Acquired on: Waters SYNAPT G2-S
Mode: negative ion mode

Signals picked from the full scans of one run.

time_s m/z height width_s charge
335 211.139 1.7e2 44 -
335 367.168 1.5e2 18 -
335 183.111 1.3e2 29 -
338 257.212 1.5e2 38 -
338 423.139 1.4e2 46 -
341 323.118 2.2e2 134 -
341 354.209 2.1e2 43 -
341 726.333 1.4e2 52 -
341 399.171 1.3e2 46 -
344 295.174 2.3e2 67 -
344 199.031 2.2e2 53 -
344 432.180 1.9e2 29 -
344 295.186 1.9e2 26 -
344 261.038 1.9e2 67 -
344 351.174 1.7e2 23 -
344 253.110 1.6e2 26 -
344 243.162 1.3e2 29 -
344 385.152 1.3e2 17 -
347 399.260 1.6e2 46 -
347 160.900 1.6e2 61 -
347 327.210 1.4e2 17 -
352 1065.554 3.6e2 75 -
352 328.183 2.1e2 38 -
352 225.153 1.9e2 37 -
355 145.940 2.9e2 474 -
355 199.103 2.6e2 78 -
355 835.417 2.2e2 75 -
355 942.570 2.2e2 26 -
355 367.201 2.1e2 20 -
355 229.095 2.0e2 35 -
355 627.413 1.9e2 32 -
355 571.317 1.9e2 29 -
355 239.034 1.7e2 35 -
355 210.046 1.6e2 26 -
355 669.410 1.3e2 32 -
355 449.274 1.3e2 23 -
358 251.166 2.2e2 140 -
358 357.147 2.2e2 29 -
358 238.074 1.7e2 43 -
358 294.133 1.5e2 29 -
358 223.012 1.5e2 44 -
361 202.036 2.7e2 425 -
361 408.173 2.7e2 52 -
361 118.977 2.4e2 79 -
361 117.930 2.2e2 41 -
361 171.110 2.0e2 122 -
361 238.933 2.0e2 26 -
361 327.250 1.9e2 108 -
361 627.091 1.8e2 32 -
361 397.146 1.8e2 21 -
361 144.992 1.7e2 49 -
361 173.039 1.6e2 52 -
364 337.175 2.9e2 139 -
364 585.330 2.6e2 215 -
364 197.996 2.5e2 21 -
364 505.329 2.4e2 18 -
364 293.209 2.1e2 38 -
364 964.568 1.8e2 44 -
364 220.150 1.8e2 21 -
364 489.277 1.7e2 21 -
364 298.127 1.6e2 58 -
364 599.341 1.6e2 40 -
364 274.983 1.5e2 23 -
367 341.135 3.1e2 273 -
367 101.992 1.6e2 29 -
367 136.901 1.5e2 21 -
367 469.262 1.5e2 78 -
367 229.147 1.4e2 26 -
367 354.193 1.4e2 21 -
370 231.935 2.8e2 192 -
370 295.180 2.4e2 18 -
370 93.046 2.1e2 35 -
370 227.168 2.1e2 23 -
370 473.287 2.0e2 99 -
370 269.176 1.8e2 46 -
370 85.016 1.8e2 26 -
370 292.982 1.6e2 29 -
370 323.215 1.6e2 29 -
370 299.184 1.5e2 14 -
370 368.225 1.4e2 47 -
373 806.349 2.4e2 110 -
373 197.161 2.2e2 46 -
373 383.135 2.1e2 75 -
373 354.207 1.5e2 17 -
376 371.233 3.5e2 191 -
376 258.055 3.3e2 503 -
376 293.139 2.2e2 26 -
376 138.113 1.8e2 29 -
376 443.284 1.8e2 43 -
376 243.181 1.7e2 29 -
376 817.447 1.7e2 23 -
376 451.191 1.7e2 17 -
376 208.030 1.7e2 23 -
376 127.050 1.6e2 35 -
376 365.194 1.6e2 37 -
381 383.341 3.2e2 105 -
381 239.069 2.6e2 105 -
381 345.129 1.6e2 29 -
381 235.066 1.3e2 29 -
384 328.176 3.1e2 69 -
384 100.938 3.1e2 104 -
384 253.083 2.4e2 38 -
384 287.185 2.4e2 29 -
384 1031.494 2.2e2 24 -
384 327.257 1.7e2 70 -
384 240.029 1.4e2 44 -
384 951.594 1.4e2 20 -
384 185.017 1.3e2 23 -
387 351.177 2.4e2 125 -
387 337.162 2.3e2 105 -
387 365.226 2.3e2 98 -
387 199.033 2.2e2 32 -
387 380.148 2.2e2 58 -
387 380.262 1.4e2 44 -
390 181.059 2.4e2 171 -
390 301.162 2.3e2 41 -
390 286.143 2.2e2 171 -
390 377.152 2.1e2 47 -
390 514.298 1.7e2 26 -
390 469.137 1.4e2 18 -
390 313.196 1.3e2 24 -
393 505.313 3.0e2 47 -
393 180.123 2.9e2 20 -
393 408.177 2.9e2 87 -
393 299.147 2.2e2 79 -
393 169.096 2.0e2 32 -
393 378.906 1.7e2 29 -
393 263.131 1.7e2 38 -
393 211.138 1.6e2 32 -
396 961.528 2.5e2 26 -
396 387.274 1.9e2 49 -
396 274.981 1.8e2 49 -
396 255.125 1.2e2 21 -
399 311.219 2.4e2 111 -
399 391.240 1.6e2 20 -
402 151.049 2.6e2 93 -
402 182.016 1.6e2 37 -
402 196.990 1.5e2 26 -
402 738.435 1.5e2 23 -
402 308.154 1.5e2 32 -
405 950.592 3.4e2 137 -
405 143.997 2.7e2 145 -
405 336.222 2.0e2 40 -
405 349.233 1.9e2 43 -
405 267.197 1.7e2 26 -
405 569.301 1.7e2 32 -
405 254.045 1.5e2 17 -
405 725.457 1.5e2 23 -
405 251.060 1.4e2 46 -
409 639.405 2.8e2 44 -
409 209.160 2.0e2 69 -
409 176.967 1.3e2 32 -
413 262.076 2.8e2 87 -
413 655.378 1.8e2 55 -
413 214.056 1.5e2 38 -
413 259.058 1.4e2 46 -
413 451.195 1.2e2 12 -
416 124.051 3.4e2 95 -
416 93.057 2.7e2 338 -
416 117.930 2.5e2 35 -
416 295.172 2.3e2 73 -
416 328.180 2.2e2 38 -
416 489.279 1.8e2 12 -
416 281.104 1.5e2 29 -
416 659.362 1.5e2 20 -
416 157.096 1.3e2 21 -
419 806.351 2.7e2 58 -
419 309.204 2.0e2 41 -
419 237.083 2.0e2 23 -
419 443.282 2.0e2 26 -
419 342.189 2.0e2 20 -
419 251.132 1.8e2 20 -
419 413.178 1.6e2 23 -
419 169.058 1.5e2 35 -
422 313.166 3.2e2 26 -
422 1018.573 2.5e2 203 -
422 231.104 1.7e2 38 -
422 432.177 1.6e2 32 -
425 439.362 2.7e2 145 -
425 378.907 2.0e2 32 -
425 939.593 2.0e2 23 -
425 323.216 1.8e2 12 -
425 295.132 1.8e2 52 -
425 423.145 1.7e2 44 -
425 738.428 1.7e2 44 -
425 379.204 1.5e2 47 -
425 401.108 1.4e2 23 -
425 377.074 1.2e2 15 -
428 410.146 3.0e2 38 -
428 200.864 2.0e2 90 -
428 223.102 1.8e2 58 -
428 333.200 1.8e2 75 -
428 397.146 1.7e2 43 -
428 199.031 1.7e2 35 -
428 190.018 1.5e2 26 -
428 1066.557 1.5e2 23 -
431 1032.491 2.4e2 81 -
431 500.279 1.4e2 29 -
434 299.184 2.7e2 52 -
434 155.961 2.3e2 76 -
434 269.140 2.1e2 78 -
434 217.116 2.1e2 52 -
434 251.097 2.0e2 191 -
434 439.255 1.5e2 46 -
434 294.134 1.4e2 49 -
434 395.248 1.4e2 40 -
434 99.018 1.2e2 23 -
438 328.177 3.5e2 32 -
438 297.017 2.9e2 169 -
438 348.945 2.6e2 108 -
438 253.085 2.0e2 105 -
438 409.172 1.9e2 50 -
438 391.241 1.8e2 23 -
438 229.955 1.8e2 41 -
438 341.263 1.6e2 26 -
441 331.117 2.6e2 163 -
441 267.124 2.3e2 75 -
441 295.153 2.1e2 29 -
441 441.281 2.1e2 121 -
441 200.020 2.0e2 40 -
441 367.276 1.9e2 52 -
441 367.147 1.7e2 49 -
441 145.060 1.7e2 37 -
441 588.438 1.4e2 29 -
441 659.356 1.3e2 29 -
444 323.160 2.5e2 70 -
444 199.103 2.4e2 35 -
444 261.038 2.4e2 67 -
444 297.165 2.1e2 32 -
444 338.117 1.7e2 23 -
444 197.161 1.7e2 29 -
444 240.030 1.5e2 38 -
448 171.074 2.5e2 171 -
448 195.075 2.3e2 29 -
448 102.968 2.1e2 96 -
448 267.197 1.9e2 12 -
448 237.081 1.6e2 26 -
448 499.341 1.6e2 90 -
448 154.071 1.5e2 32 -
448 951.595 1.5e2 23 -
451 337.178 2.9e2 61 -
451 262.076 2.8e2 87 -
451 640.412 2.5e2 102 -
451 669.413 2.0e2 37 -
451 485.255 1.8e2 111 -
451 411.333 1.7e2 58 -
451 308.148 1.6e2 55 -
454 441.186 2.2e2 55 -
454 398.218 2.2e2 35 -
454 159.902 1.9e2 119 -
454 299.094 1.6e2 52 -
454 705.497 1.5e2 26 -
454 239.062 1.5e2 26 -
454 492.966 1.4e2 35 -
457 367.208 2.7e2 90 -
457 295.176 2.4e2 32 -
457 401.108 2.0e2 26 -
457 167.115 2.0e2 58 -
457 455.124 1.9e2 43 -
457 156.904 1.8e2 84 -
457 327.213 1.6e2 26 -
457 295.948 1.6e2 23 -
460 171.991 2.9e2 95 -
460 186.122 2.7e2 102 -
460 639.445 2.2e2 96 -
460 410.149 2.1e2 61 -
460 474.263 2.1e2 37 -
460 293.136 2.0e2 61 -
460 261.042 1.9e2 17 -
460 117.939 1.8e2 127 -
460 263.132 1.6e2 26 -
460 147.974 1.5e2 17 -
463 1031.489 2.8e2 256 -
463 208.992 2.4e2 127 -
463 117.930 2.2e2 35 -
463 290.138 2.2e2 14 -
463 237.116 1.9e2 78 -
463 269.140 1.8e2 46 -
463 338.202 1.8e2 49 -
463 298.244 1.6e2 26 -
463 379.169 1.5e2 20 -
463 229.148 1.4e2 20 -
467 377.151 2.2e2 29 -
467 571.316 2.2e2 160 -
467 469.264 1.9e2 32 -
467 281.139 1.5e2 23 -
470 384.149 3.4e2 145 -
470 310.925 2.6e2 125 -
470 453.378 2.4e2 84 -
470 160.901 2.2e2 87 -
470 256.239 2.0e2 41 -
470 378.908 1.7e2 26 -
470 243.091 1.6e2 21 -
470 337.165 1.5e2 32 -
473 351.213 3.6e2 122 -
473 241.112 2.1e2 69 -
473 510.287 2.0e2 107 -
473 229.096 1.9e2 66 -
473 413.181 1.7e2 32 -
473 98.951 1.7e2 38 -
473 433.176 1.6e2 41 -
476 967.581 3.3e2 261 -
476 181.017 2.8e2 107 -
476 157.940 2.0e2 116 -
476 336.223 2.0e2 105 -
476 489.282 1.5e2 23 -
476 101.992 1.4e2 15 -
479 353.155 2.8e2 197 -
479 348.948 2.1e2 84 -
479 386.186 2.1e2 29 -
479 357.147 1.9e2 29 -
479 309.202 1.9e2 67 -
479 162.029 1.8e2 38 -
479 215.171 1.8e2 29 -
479 223.139 1.7e2 55 -
479 337.232 1.6e2 12 -
479 347.112 1.5e2 26 -
483 316.946 2.2e2 29 -
483 215.040 2.1e2 21 -
483 287.222 2.0e2 40 -
483 350.119 1.9e2 32 -
483 239.099 1.8e2 32 -
483 277.181 1.6e2 29 -
486 313.171 3.0e2 64 -
486 201.119 2.3e2 119 -
486 311.148 2.0e2 18 -
486 251.167 1.9e2 21 -
486 167.116 1.4e2 32 -
489 963.570 3.4e2 264 -
489 210.047 2.2e2 58 -
489 186.047 2.2e2 17 -
489 411.371 1.9e2 64 -
489 395.162 1.8e2 17 -
489 295.179 1.7e2 26 -
489 86.998 1.6e2 32 -
489 612.359 1.5e2 37 -
489 393.220 1.4e2 35 -
489 395.305 1.3e2 24 -
492 135.981 3.2e2 267 -
492 806.354 2.6e2 113 -
492 161.022 2.4e2 238 -
492 212.985 2.1e2 55 -
492 351.182 2.0e2 46 -
492 398.220 1.9e2 40 -
492 544.286 1.8e2 32 -
492 195.036 1.7e2 26 -
492 292.986 1.5e2 44 -
496 281.175 2.7e2 151 -
496 515.307 2.5e2 23 -
496 443.286 1.8e2 26 -
496 355.189 1.7e2 40 -
496 181.059 1.7e2 73 -
496 235.930 1.6e2 96 -
496 726.341 1.2e2 35 -
499 424.162 3.1e2 347 -
499 612.556 2.4e2 26 -
499 299.188 2.0e2 26 -
499 397.153 2.0e2 53 -
499 286.970 1.5e2 40 -
502 748.476 3.6e2 14 -
502 357.159 2.7e2 67 -
502 212.916 2.6e2 334 -
502 432.184 2.1e2 44 -
502 117.930 1.9e2 29 -
502 244.988 1.8e2 41 -
505 155.961 2.5e2 41 -
505 658.363 2.3e2 43 -
505 659.357 2.0e2 119 -
505 261.039 2.0e2 41 -
505 131.003 2.0e2 26 -
505 616.316 1.8e2 61 -
505 183.110 1.6e2 55 -
505 514.300 1.5e2 15 -
508 788.916 3.5e2 203 -
508 238.076 2.6e2 194 -
508 469.262 2.4e2 66 -
508 295.175 2.3e2 23 -
508 323.185 2.2e2 79 -
508 238.935 2.1e2 93 -
508 353.159 2.0e2 21 -
508 160.985 1.9e2 95 -
508 213.118 1.8e2 52 -
508 240.137 1.6e2 38 -
511 792.432 2.8e2 156 -
511 290.141 2.3e2 52 -
511 395.251 2.2e2 18 -
511 383.136 2.0e2 104 -
511 378.907 1.9e2 29 -
511 251.132 1.6e2 32 -
511 144.992 1.6e2 43 -
511 738.434 1.5e2 20 -
515 243.183 2.1e2 21 -
515 102.968 2.0e2 99 -
515 467.265 2.0e2 37 -
515 497.313 1.9e2 55 -
515 275.167 1.8e2 37 -
515 285.243 1.7e2 46 -
515 69.008 1.7e2 40 -
515 327.252 1.6e2 49 -
515 210.083 1.5e2 58 -
